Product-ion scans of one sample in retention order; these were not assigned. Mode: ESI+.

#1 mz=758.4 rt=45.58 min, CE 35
(359.2 112); (365.1 72); (480.2 160); (497.4 79); (566.4 90); (567.3 105); (584.3 87); (601.3 81); (673.4 90); (680.4 87); (696.3 126); (698.4 232); (714.5 343); (722.5 125); (723.5 156); (739.9 101); (740.5 889); (741.4 999)

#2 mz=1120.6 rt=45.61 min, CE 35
(551.3 109); (860.5 145); (878.4 268); (893.5 109); (973.6 133); (989.6 164); (991.6 206); (1006.9 231); (1007.6 710); (1021.5 225); (1075.7 200); (1084.8 109); (1085.7 172); (1092.0 106); (1092.6 550); (1102.1 269); (1102.7 883); (1103.6 999)

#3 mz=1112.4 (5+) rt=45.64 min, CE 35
(932.6 283); (958.8 379); (959.5 268); (1045.7 262); (1053.3 559); (1171.2 425); (1171.9 268); (1196.2 465); (1197.0 243); (1202.0 260); (1220.4 275); (1225.2 999); (1253.4 483); (1281.7 321); (1332.4 313); (1344.0 591); (1437.6 480); (1438.6 306)

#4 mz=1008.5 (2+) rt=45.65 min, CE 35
(758.5 228); (836.6 515); (837.2 329); (845.6 234); (932.6 503); (933.6 166); (942.6 178); (951.3 999); (971.5 424); (972.5 178); (991.0 201); (991.9 179); (1045.6 534); (1046.7 174); (1084.6 243); (1201.7 498); (1202.8 178); (1314.8 200)

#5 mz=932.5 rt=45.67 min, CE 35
(408.0 55); (521.3 85); (539.3 61); (698.5 89); (723.5 60); (741.5 196); (758.5 185); (827.6 72); (870.6 59); (884.5 164); (888.5 350); (896.6 125); (897.6 119); (898.6 59); (902.5 496); (913.8 169); (914.6 999); (915.6 432)

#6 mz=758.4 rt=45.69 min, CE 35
(359.1 96); (480.3 148); (497.4 85); (566.2 119); (567.3 90); (584.3 82); (601.4 79); (673.4 105); (680.3 88); (696.4 101); (698.4 205); (714.5 332); (722.4 137); (723.4 149); (724.4 92); (740.0 261); (740.7 999); (741.6 828)

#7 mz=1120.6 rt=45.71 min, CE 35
(551.3 93); (664.3 90); (860.5 92); (878.7 168); (893.5 98); (989.5 190); (991.5 156); (1006.7 145); (1007.6 764); (1021.5 255); (1074.6 102); (1075.6 190); (1084.5 111); (1085.6 173); (1092.6 504); (1102.0 314); (1102.8 999); (1103.7 725)

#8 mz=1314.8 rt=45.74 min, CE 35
(758.4 108); (826.5 107); (921.6 93); (939.6 219); (1053.6 168); (1122.7 98); (1140.8 148); (1158.8 148); (1236.7 125); (1254.9 385); (1266.8 93); (1270.9 290); (1278.8 165); (1279.7 123); (1284.8 396); (1296.1 164); (1296.8 999); (1297.9 338)

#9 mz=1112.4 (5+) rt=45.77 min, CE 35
(932.6 272); (952.9 279); (958.8 562); (959.6 270); (1045.5 378); (1053.1 585); (1171.0 296); (1171.7 384); (1196.1 613); (1201.6 552); (1220.3 290); (1224.8 999); (1225.5 485); (1253.2 462); (1281.8 639); (1335.0 288); (1343.5 424); (1438.1 526)

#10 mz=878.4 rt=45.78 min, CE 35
(551.3 121); (650.5 74); (664.4 103); (692.5 80); (761.5 130); (763.5 77); (764.7 102); (765.5 504); (779.4 132); (832.7 75); (833.5 173); (842.6 71); (843.5 139); (849.9 99); (850.5 535); (859.6 151); (860.5 805); (861.4 999)

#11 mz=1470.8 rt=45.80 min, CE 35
(806.4 31); (1051.5 31); (1058.7 52); (1084.6 42); (1085.6 96); (1102.6 999); (1200.8 42); (1217.6 36); (1296.5 37); (1409.9 41); (1410.7 42); (1426.9 142); (1435.8 74); (1436.7 71); (1452.2 50); (1452.9 336); (1453.8 613)

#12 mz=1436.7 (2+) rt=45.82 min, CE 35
(1102.6 77); (1217.7 134); (1314.7 75); (1330.3 73); (1331.6 100); (1367.5 72); (1384.6 92); (1385.6 170); (1402.6 293); (1419.1 71); (1419.9 76); (1470.8 999); (1471.8 173); (1541.8 227); (1612.8 73); (1726.9 88); (1857.9 91); (1987.1 118)

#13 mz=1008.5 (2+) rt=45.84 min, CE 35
(758.6 408); (836.5 688); (837.3 155); (845.4 384); (932.6 705); (951.2 999); (971.5 607); (987.4 198); (989.8 145); (990.8 373); (991.8 357); (993.8 163); (1045.6 659); (1084.5 267); (1153.5 157); (1201.7 797); (1314.8 310); (1427.9 157)

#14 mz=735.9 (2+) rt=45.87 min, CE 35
(369.1 545); (420.2 236); (534.2 931); (647.4 999); (648.4 336); (717.8 247); (718.6 614); (760.4 533); (761.5 397); (824.5 229); (888.6 699); (889.6 419); (937.5 263); (989.6 879); (990.6 705); (1102.6 496); (1103.6 389); (1218.6 297)

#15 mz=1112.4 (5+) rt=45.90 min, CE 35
(932.6 249); (951.5 242); (953.3 235); (958.9 491); (1045.8 244); (1053.3 559); (1171.3 407); (1171.9 187); (1196.4 592); (1201.8 409); (1220.8 333); (1225.1 999); (1251.5 209); (1253.4 493); (1281.7 295); (1343.5 336); (1437.6 403); (1438.5 241)

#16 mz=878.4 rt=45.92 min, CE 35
(551.3 134); (579.3 76); (650.4 82); (664.3 135); (692.4 91); (761.5 143); (763.5 89); (764.7 121); (765.5 538); (779.4 130); (832.6 91); (833.5 183); (843.5 184); (849.8 81); (850.5 641); (859.8 200); (860.6 999); (861.5 900)

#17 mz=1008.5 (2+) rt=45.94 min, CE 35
(758.5 320); (780.1 219); (836.5 712); (837.2 183); (845.4 362); (932.6 702); (942.7 143); (951.3 999); (971.6 474); (990.8 298); (991.8 228); (1045.7 673); (1046.8 152); (1084.5 283); (1171.6 150); (1201.7 598); (1202.9 147); (1314.9 224)

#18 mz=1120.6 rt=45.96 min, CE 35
(551.3 107); (779.3 106); (878.5 311); (906.6 102); (989.6 136); (991.6 172); (1006.7 229); (1007.6 565); (1021.6 186); (1059.9 128); (1075.5 146); (1084.7 148); (1091.8 131); (1092.6 503); (1101.7 265); (1102.7 999); (1103.6 755); (1104.9 140)

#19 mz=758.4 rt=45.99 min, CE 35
(359.2 98); (434.2 94); (480.3 183); (497.2 125); (566.2 144); (567.3 107); (584.4 85); (590.3 92); (680.5 84); (696.5 110); (698.5 258); (714.5 357); (722.5 113); (723.4 131); (724.5 84); (739.9 214); (740.6 888); (741.5 999)

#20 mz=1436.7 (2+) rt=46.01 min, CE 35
(1102.7 77); (1201.8 115); (1217.7 114); (1314.6 80); (1331.6 87); (1384.4 93); (1385.5 212); (1402.6 317); (1418.7 124); (1419.7 163); (1470.8 999); (1471.9 210); (1541.8 238); (1612.8 94); (1672.0 88); (1857.9 88); (1901.2 117); (1987.0 125)

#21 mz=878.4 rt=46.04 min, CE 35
(551.3 126); (650.4 76); (651.3 63); (664.4 113); (666.2 69); (692.5 93); (747.5 66); (761.4 172); (763.5 90); (765.3 652); (779.4 147); (832.6 72); (833.5 182); (843.4 182); (850.4 699); (859.9 279); (860.7 999); (861.5 827)

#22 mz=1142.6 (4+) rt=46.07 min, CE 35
(900.9 293); (932.6 449); (951.2 451); (953.5 256); (999.1 264); (1026.6 364); (1076.9 342); (1093.5 256); (1111.6 258); (1124.7 506); (1125.7 725); (1126.7 310); (1250.6 484); (1253.1 271); (1380.1 266); (1428.9 374); (1437.6 999); (1439.7 256)

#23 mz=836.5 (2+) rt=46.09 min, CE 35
(601.6 377); (627.5 608); (628.5 197); (658.3 310); (714.6 235); (715.2 206); (740.6 542); (741.6 226); (758.5 429); (818.8 344); (827.5 271); (828.3 202); (932.6 999); (933.6 335); (1045.6 913); (1046.7 459); (1201.8 417); (1202.8 211)

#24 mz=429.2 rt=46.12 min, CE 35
(201.1 81); (240.1 108); (243.1 213); (258.2 164); (282.2 90); (301.1 137); (314.2 89); (316.2 171); (341.0 122); (358.2 85); (366.1 71); (383.1 115); (385.1 80); (394.2 133); (401.2 236); (410.4 252); (411.2 999); (412.2 465)

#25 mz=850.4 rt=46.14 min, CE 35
(491.3 65); (526.4 78); (551.4 140); (605.4 261); (639.5 136); (646.4 71); (647.3 92); (664.3 471); (690.5 62); (718.4 502); (722.5 123); (740.5 123); (762.4 76); (779.4 999); (815.6 60); (831.5 165); (832.6 396); (833.5 672)

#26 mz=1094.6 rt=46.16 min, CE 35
(689.4 187); (735.5 104); (784.4 378); (785.5 99); (802.4 225); (820.5 112); (864.5 120); (897.5 156); (898.5 110); (963.5 159); (966.6 231); (992.6 423); (1049.7 90); (1065.7 102); (1066.6 88); (1075.5 233); (1076.6 999); (1077.5 153)

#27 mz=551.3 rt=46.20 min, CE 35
(249.1 47); (252.1 214); (306.2 32); (324.2 49); (347.3 70); (363.1 68); (365.2 41); (381.2 36); (409.2 32); (419.3 30); (437.3 86); (438.2 114); (506.3 121); (515.2 41); (516.3 140); (523.2 270); (533.2 409); (534.2 999)

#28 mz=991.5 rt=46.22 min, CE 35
(420.4 151); (747.7 79); (799.2 83); (805.7 89); (860.5 146); (877.5 551); (878.4 401); (932.9 107); (945.9 305); (946.6 892); (947.6 120); (955.5 336); (956.6 210); (962.7 263); (963.6 263); (972.6 946); (973.5 999); (974.6 496)

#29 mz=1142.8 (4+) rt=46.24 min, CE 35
(836.9 610); (932.5 629); (951.4 395); (953.5 394); (958.7 488); (1045.6 504); (1110.7 473); (1124.6 353); (1125.5 434); (1175.6 362); (1201.6 390); (1202.5 304); (1207.1 331); (1429.4 460); (1437.1 392); (1437.9 999); (1438.9 391); (1676.9 295)

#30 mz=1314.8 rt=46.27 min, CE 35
(758.6 105); (826.6 111); (921.7 111); (939.6 228); (1053.7 183); (1122.6 104); (1140.8 149); (1158.8 107); (1236.8 136); (1254.7 463); (1270.3 96); (1270.9 334); (1278.7 153); (1279.8 164); (1284.7 440); (1296.2 154); (1296.9 999); (1297.9 375)

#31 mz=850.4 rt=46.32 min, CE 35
(491.2 71); (526.3 81); (551.3 192); (605.3 280); (639.5 151); (647.4 113); (664.4 565); (718.4 558); (722.6 125); (723.5 72); (740.6 102); (761.5 75); (762.4 103); (778.8 112); (779.4 999); (831.6 215); (832.7 446); (833.5 751)

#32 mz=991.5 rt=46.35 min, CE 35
(631.4 111); (647.3 103); (692.2 113); (752.5 101); (763.4 155); (876.9 121); (877.6 438); (878.6 419); (938.8 106); (946.5 943); (947.5 159); (956.6 192); (962.7 119); (963.6 188); (972.6 684); (973.6 999); (974.4 513); (976.1 114)

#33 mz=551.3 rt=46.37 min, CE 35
(249.1 48); (252.1 230); (306.1 34); (324.1 43); (347.3 98); (363.3 65); (365.3 36); (381.1 49); (409.3 32); (437.2 85); (438.2 111); (505.5 35); (506.4 114); (515.3 42); (516.3 137); (523.2 278); (533.3 413); (534.3 999)

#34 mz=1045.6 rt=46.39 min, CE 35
(359.1 47); (521.2 46); (741.4 107); (758.7 54); (914.5 48); (983.5 77); (985.9 57); (997.7 71); (1000.1 47); (1001.3 278); (1001.9 60); (1009.5 166); (1010.5 79); (1011.5 75); (1015.7 328); (1026.8 111); (1027.6 999); (1028.6 344)

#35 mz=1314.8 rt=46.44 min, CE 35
(539.4 94); (758.4 127); (826.5 99); (921.6 122); (939.7 182); (1053.7 191); (1140.8 181); (1158.7 187); (1236.7 117); (1254.9 475); (1266.8 97); (1270.8 317); (1278.8 133); (1279.8 159); (1284.8 386); (1296.0 169); (1296.8 999); (1297.8 368)

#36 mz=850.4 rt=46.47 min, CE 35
(491.2 86); (526.4 70); (551.4 130); (605.3 271); (639.4 130); (647.3 104); (664.4 507); (690.4 57); (718.4 451); (722.5 134); (740.6 109); (762.5 103); (779.4 999); (815.5 79); (817.8 62); (831.6 158); (832.7 379); (833.5 648)

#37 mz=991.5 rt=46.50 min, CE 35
(647.6 84); (760.5 163); (763.6 120); (764.6 112); (805.5 112); (860.4 111); (876.9 105); (877.6 351); (878.5 452); (946.6 730); (956.3 144); (962.7 268); (963.6 176); (970.0 108); (972.7 706); (973.6 999); (974.6 341); (976.3 114)

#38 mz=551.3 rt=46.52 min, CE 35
(249.1 55); (252.1 240); (324.1 46); (347.2 99); (363.2 76); (365.2 50); (381.4 37); (409.2 39); (437.2 93); (438.2 131); (506.3 139); (515.3 47); (516.3 146); (522.6 32); (523.3 286); (532.7 104); (533.5 508); (534.3 999)

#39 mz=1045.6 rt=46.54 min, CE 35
(521.2 120); (566.8 64); (573.4 52); (590.3 41); (741.6 65); (758.6 129); (845.6 57); (931.7 40); (983.6 75); (992.5 47); (997.5 98); (1001.6 294); (1009.7 100); (1010.7 92); (1015.6 328); (1027.0 128); (1027.6 999); (1028.6 393)

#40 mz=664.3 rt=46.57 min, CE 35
(252.2 61); (365.3 51); (437.3 56); (478.2 45); (533.1 54); (550.5 58); (551.4 168); (599.3 50); (610.8 52); (618.3 59); (619.4 176); (620.6 53); (628.5 75); (629.3 154); (636.3 331); (645.5 209); (646.4 674); (647.4 999)

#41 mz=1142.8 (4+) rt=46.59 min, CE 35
(836.6 331); (845.4 337); (932.7 497); (999.0 327); (1045.7 415); (1111.0 549); (1125.6 432); (1127.1 294); (1175.4 302); (1201.3 734); (1213.6 326); (1251.0 305); (1258.5 296); (1332.4 320); (1429.4 300); (1437.3 659); (1438.1 999); (1439.0 440)

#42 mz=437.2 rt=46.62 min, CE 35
(156.0 102); (206.0 54); (221.1 148); (249.1 709); (251.1 116); (264.1 64); (267.1 591); (290.2 59); (306.2 45); (323.6 37); (324.2 233); (352.2 95); (391.2 73); (392.2 67); (409.2 999); (418.6 102); (419.2 765); (420.3 45)

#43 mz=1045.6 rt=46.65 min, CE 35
(521.2 69); (590.6 40); (634.1 50); (723.2 42); (741.2 65); (758.4 131); (827.6 40); (845.4 69); (983.6 41); (997.6 75); (1001.0 59); (1001.8 208); (1009.5 110); (1010.5 105); (1015.5 325); (1027.1 150); (1027.7 999); (1028.7 323)

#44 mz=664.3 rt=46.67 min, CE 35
(252.2 89); (347.2 65); (365.2 81); (454.4 51); (478.3 56); (533.4 81); (551.4 271); (610.9 64); (618.7 89); (619.5 211); (620.5 69); (628.2 80); (629.3 209); (635.7 56); (636.4 355); (645.7 265); (646.6 956); (647.5 999)

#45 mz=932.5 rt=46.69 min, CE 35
(408.1 59); (497.3 55); (503.2 56); (521.2 79); (698.5 95); (741.5 177); (758.6 151); (870.5 65); (884.5 150); (887.9 62); (888.5 306); (896.5 140); (897.5 120); (898.6 62); (902.5 505); (913.8 275); (914.6 999); (915.5 492)

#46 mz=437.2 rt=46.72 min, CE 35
(156.0 82); (178.2 48); (206.1 40); (221.1 124); (249.1 715); (251.1 121); (264.1 64); (267.1 675); (290.2 76); (306.1 47); (323.6 57); (324.2 234); (352.1 121); (391.2 69); (392.2 80); (409.4 999); (419.1 869); (420.2 50)

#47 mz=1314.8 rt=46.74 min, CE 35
(758.5 143); (808.5 117); (826.5 103); (921.6 117); (939.7 251); (1053.7 205); (1122.7 106); (1140.7 157); (1158.8 135); (1236.8 111); (1254.9 403); (1270.9 362); (1278.7 161); (1279.7 136); (1284.9 373); (1296.2 241); (1296.9 999); (1297.8 413)

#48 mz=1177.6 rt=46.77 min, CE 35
(551.3 143); (664.3 237); (779.3 187); (850.5 162); (878.0 145); (878.6 774); (963.6 165); (991.5 232); (1048.5 267); (1064.5 507); (1078.7 139); (1102.4 539); (1131.8 147); (1142.7 240); (1149.5 302); (1159.0 800); (1159.8 999); (1160.7 767)

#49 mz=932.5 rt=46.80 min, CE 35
(497.3 52); (520.8 60); (539.3 54); (698.5 81); (723.5 65); (741.5 200); (758.5 218); (827.5 62); (870.4 91); (879.4 53); (884.5 135); (888.4 350); (896.4 158); (897.5 126); (902.6 481); (913.8 276); (914.6 999); (915.5 466)

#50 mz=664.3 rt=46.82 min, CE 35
(252.2 65); (347.2 65); (437.3 130); (533.3 95); (535.4 103); (551.4 264); (569.8 55); (599.5 45); (611.1 48); (618.2 86); (619.3 215); (627.5 51); (628.6 135); (629.5 218); (636.3 475); (645.5 288); (646.4 999); (647.3 943)

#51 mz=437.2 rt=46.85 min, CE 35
(156.0 97); (178.1 44); (206.1 42); (221.0 123); (249.0 739); (251.2 121); (264.1 51); (267.2 647); (290.2 71); (306.1 38); (324.2 302); (352.1 105); (391.1 56); (392.2 73); (401.1 42); (409.2 999); (419.1 888); (420.2 51)

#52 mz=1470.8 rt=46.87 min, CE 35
(824.4 34); (937.6 45); (1058.6 46); (1084.6 40); (1085.6 101); (1102.7 999); (1200.7 36); (1217.8 47); (1279.5 38); (1405.8 39); (1410.6 56); (1426.3 47); (1427.0 117); (1435.7 70); (1436.7 64); (1452.1 98); (1453.0 395); (1453.9 651)

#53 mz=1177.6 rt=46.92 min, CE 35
(762.3 126); (779.5 166); (832.6 110); (860.6 190); (878.5 595); (935.2 141); (991.3 229); (1046.6 156); (1064.6 430); (1078.5 181); (1102.4 239); (1132.8 274); (1141.4 200); (1142.7 203); (1149.7 449); (1158.9 524); (1159.6 999); (1160.5 832)

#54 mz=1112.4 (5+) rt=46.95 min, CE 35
(932.6 320); (951.8 294); (958.9 539); (1053.4 560); (1171.4 519); (1196.5 399); (1201.6 573); (1202.9 303); (1224.6 415); (1225.4 999); (1253.1 292); (1253.8 381); (1282.1 572); (1335.0 314); (1343.6 423); (1437.5 411); (1438.2 296); (1439.0 301)

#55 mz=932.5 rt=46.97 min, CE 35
(521.4 70); (698.5 70); (741.4 204); (758.5 204); (827.5 79); (867.6 68); (870.4 82); (884.6 145); (888.5 401); (896.6 120); (897.5 135); (898.5 87); (902.0 132); (902.6 450); (914.0 397); (914.6 999); (915.5 541); (916.8 67)

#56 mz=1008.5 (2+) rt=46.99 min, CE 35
(758.5 313); (780.2 192); (836.7 999); (845.5 245); (932.5 692); (942.4 170); (951.2 899); (971.5 518); (990.6 260); (991.4 202); (1045.6 575); (1046.6 138); (1084.7 301); (1171.5 135); (1201.7 647); (1202.7 120); (1314.9 213); (1427.9 117)

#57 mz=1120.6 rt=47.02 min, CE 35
(779.3 177); (878.6 295); (890.4 117); (893.5 149); (989.4 171); (991.6 311); (1007.0 450); (1007.7 579); (1021.7 147); (1074.6 119); (1075.6 272); (1084.7 146); (1085.5 178); (1092.0 214); (1092.7 430); (1102.1 516); (1102.7 999); (1103.6 843)

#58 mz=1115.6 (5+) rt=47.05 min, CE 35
(836.8 306); (845.6 201); (932.5 341); (951.2 257); (959.4 234); (1045.8 334); (1094.9 211); (1098.0 244); (1099.8 999); (1102.7 250); (1103.4 738); (1175.5 245); (1200.2 336); (1201.7 321); (1212.8 212); (1228.8 310); (1257.2 303); (1285.8 208)

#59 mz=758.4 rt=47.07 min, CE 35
(434.1 71); (479.5 72); (480.4 102); (489.3 105); (497.3 92); (566.3 127); (567.4 74); (584.4 104); (680.4 101); (681.4 85); (696.4 103); (698.5 191); (714.4 377); (722.5 128); (723.5 154); (739.5 86); (740.5 950); (741.4 999)

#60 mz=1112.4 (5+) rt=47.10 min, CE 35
(932.6 313); (953.6 294); (959.3 498); (1045.7 297); (1053.0 301); (1053.7 422); (1171.8 689); (1196.8 700); (1201.6 558); (1202.6 308); (1221.0 383); (1224.9 999); (1225.7 444); (1253.7 542); (1281.7 423); (1282.5 259); (1343.6 428); (1438.1 525)

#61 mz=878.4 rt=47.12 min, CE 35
(551.3 126); (650.5 80); (664.5 102); (666.3 74); (692.4 96); (761.5 147); (763.5 76); (764.9 204); (765.5 438); (779.4 150); (832.7 71); (833.5 169); (843.5 171); (849.8 97); (850.5 581); (859.7 205); (860.6 811); (861.5 999)

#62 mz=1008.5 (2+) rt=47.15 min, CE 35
(758.5 250); (780.3 178); (836.7 999); (845.5 293); (932.5 620); (933.5 183); (942.8 150); (951.0 683); (951.7 387); (971.5 519); (991.5 355); (1045.6 656); (1046.7 153); (1084.5 292); (1171.7 168); (1201.7 599); (1202.9 148); (1314.8 220)

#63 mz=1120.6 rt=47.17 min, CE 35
(779.4 144); (878.5 298); (893.5 174); (973.4 142); (989.4 238); (991.6 216); (1005.8 155); (1006.8 313); (1007.5 784); (1021.7 230); (1075.7 262); (1084.3 150); (1085.5 220); (1091.6 162); (1092.6 616); (1102.1 366); (1102.7 923); (1103.6 999)

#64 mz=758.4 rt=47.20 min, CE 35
(270.2 69); (359.2 84); (479.5 64); (480.2 99); (497.2 95); (566.4 95); (567.4 75); (584.3 67); (601.4 68); (680.5 69); (696.4 108); (697.9 93); (698.5 141); (714.5 318); (722.3 117); (723.4 122); (740.4 999); (741.6 864)

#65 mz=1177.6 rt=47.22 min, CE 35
(647.3 83); (779.3 136); (812.9 96); (832.4 104); (860.4 152); (878.5 291); (926.8 77); (973.5 101); (991.7 102); (1064.6 298); (1078.4 165); (1102.7 283); (1132.9 179); (1133.8 96); (1142.3 138); (1149.6 438); (1159.3 999); (1160.6 641)

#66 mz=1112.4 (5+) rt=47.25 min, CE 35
(932.7 325); (951.4 323); (959.0 756); (1045.6 391); (1053.3 999); (1171.6 750); (1196.0 358); (1196.7 532); (1201.7 621); (1202.6 307); (1224.8 875); (1225.6 659); (1251.2 324); (1253.5 790); (1282.0 601); (1343.6 503); (1437.6 568); (1438.6 430)

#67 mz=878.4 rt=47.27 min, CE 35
(551.3 138); (579.4 71); (664.3 106); (666.3 72); (692.5 80); (749.4 70); (761.3 162); (763.5 89); (764.7 93); (765.4 549); (779.4 139); (833.5 190); (843.4 155); (849.9 115); (850.6 536); (859.6 220); (860.6 999); (861.5 892)

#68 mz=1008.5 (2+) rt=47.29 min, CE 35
(758.5 274); (780.0 111); (836.7 723); (845.5 195); (932.6 573); (933.6 107); (942.4 180); (951.2 999); (971.5 496); (972.5 121); (990.6 171); (991.4 251); (1045.6 599); (1084.5 263); (1171.7 145); (1201.8 551); (1240.6 114); (1314.9 210)

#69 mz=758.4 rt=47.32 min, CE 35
(270.0 64); (365.2 65); (434.0 83); (480.3 115); (489.4 67); (497.3 61); (549.3 65); (566.2 96); (567.2 106); (584.5 78); (602.4 95); (680.5 69); (698.3 218); (714.4 439); (722.5 132); (723.5 142); (740.4 999); (741.5 956)

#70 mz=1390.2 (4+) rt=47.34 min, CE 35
(932.5 343); (951.5 446); (1045.7 410); (1201.7 928); (1202.7 297); (1316.0 565); (1343.9 410); (1373.0 381); (1437.6 783); (1438.6 325); (1480.7 989); (1505.8 326); (1561.0 428); (1561.7 483); (1594.6 999); (1632.5 329); (1633.2 494); (1670.4 443)

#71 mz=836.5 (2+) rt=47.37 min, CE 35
(601.6 400); (627.4 562); (639.5 166); (657.9 183); (714.6 381); (722.5 159); (740.6 560); (741.6 197); (758.5 422); (818.2 563); (819.4 200); (827.7 222); (914.6 205); (932.6 999); (933.6 298); (1045.6 938); (1046.7 373); (1201.8 352)

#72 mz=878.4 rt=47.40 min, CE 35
(551.3 137); (650.4 84); (664.4 147); (692.4 105); (749.4 76); (761.4 190); (763.5 102); (764.8 152); (765.5 550); (779.4 161); (833.5 194); (842.5 76); (843.4 183); (849.8 100); (850.5 639); (859.9 386); (860.7 967); (861.5 999)

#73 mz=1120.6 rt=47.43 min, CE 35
(878.4 271); (890.5 113); (893.5 122); (899.4 105); (973.7 112); (989.5 145); (991.6 186); (1006.9 316); (1007.6 630); (1021.6 174); (1075.7 178); (1084.5 117); (1085.6 141); (1092.0 180); (1092.6 444); (1102.0 193); (1102.7 999); (1103.6 848)

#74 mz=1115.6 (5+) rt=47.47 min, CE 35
(758.4 167); (836.8 287); (932.7 302); (951.3 261); (958.8 178); (1045.8 243); (1056.5 210); (1098.9 271); (1099.8 572); (1100.5 242); (1103.4 999); (1175.6 222); (1200.2 297); (1201.8 294); (1224.5 184); (1229.2 365); (1257.3 327); (1343.6 255)

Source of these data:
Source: Homo sapiens
Acquired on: Thermo LTQ XL
Preparation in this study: Sweat pooled, frozen, lyophilized; SDS-PAGE in 2 gels (175 ug peptides or 2 ug protein), slices excised, in-gel digested, reversed-phase nanoLC-MS/MS (Easy-Spray PepMap) on LTQ XL.
This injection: material: sweat; method: gel loaded with 175ug_Peptide; fraction: gel slice 2; treatment: exercise on treadmill
Project: The in-gel proteomic characterization of exercise-induced sweat - (part III)
